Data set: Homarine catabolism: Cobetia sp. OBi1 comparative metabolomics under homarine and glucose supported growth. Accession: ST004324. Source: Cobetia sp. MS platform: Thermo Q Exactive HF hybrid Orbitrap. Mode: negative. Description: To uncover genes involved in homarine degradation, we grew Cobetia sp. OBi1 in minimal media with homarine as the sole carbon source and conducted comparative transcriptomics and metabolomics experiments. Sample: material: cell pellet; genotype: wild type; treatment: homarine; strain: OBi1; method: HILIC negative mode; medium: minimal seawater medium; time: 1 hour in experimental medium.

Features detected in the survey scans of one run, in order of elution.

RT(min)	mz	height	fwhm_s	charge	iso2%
16.77	202.073	1.2e5	12	-	-
16.77	96.008	1.2e5	113	-	-
16.77	147.030	4.9e4	9	-	-
16.77	158.035	4.0e4	17	-	-
16.77	143.070	3.8e4	34	-	-
16.77	136.014	3.4e4	9	-	-
16.77	241.084	3.2e4	12	-	-
16.77	320.895	3.2e4	9	-	-
16.77	215.093	3.1e4	10	-	-
16.77	152.034	3.1e4	44	-	-
16.77	168.041	3.0e4	27	-	-
16.77	219.088	3.0e4	8	-	-
16.78	74.993	2.4e5	155	-	-
16.78	66.008	2.1e5	24	-	-
16.78	94.003	7.0e4	12	-	-
16.78	336.898	6.0e4	126	-	-
16.78	137.046	5.5e4	10	-	-
16.78	61.027	5.3e4	76	-	-
16.78	200.057	4.9e4	25	-	-
16.78	123.030	3.1e4	8	-	-
16.80	96.976	2.8e5	8	-	-
16.80	61.009	4.3e4	34	-	-
16.80	155.035	3.5e4	10	-	-
16.80	148.062	3.5e4	26	-	-
16.80	181.072	3.3e4	6	-	-
16.80	168.077	3.2e4	27	-	-
16.82	143.107	1.0e5	116	-	-
16.82	244.905	3.5e4	15	-	-
16.83	212.018	5.6e4	30	-	-
16.87	96.976	2.6e5	5	-	-
16.87	61.001	2.3e5	12	-	-
16.89	99.044	3.0e4	48	-	-
16.92	266.149	3.8e4	11	-	-
16.97	107.933	5.8e4	49	-	-
17.01	126.904	8.5e4	6	-	-
17.01	293.176	6.2e4	51	-	-
17.01	134.894	4.1e4	9	-	-
17.01	79.029	4.1e4	32	-	-
17.01	208.934	4.0e4	9	-	-
17.01	136.939	3.7e4	5	-	-
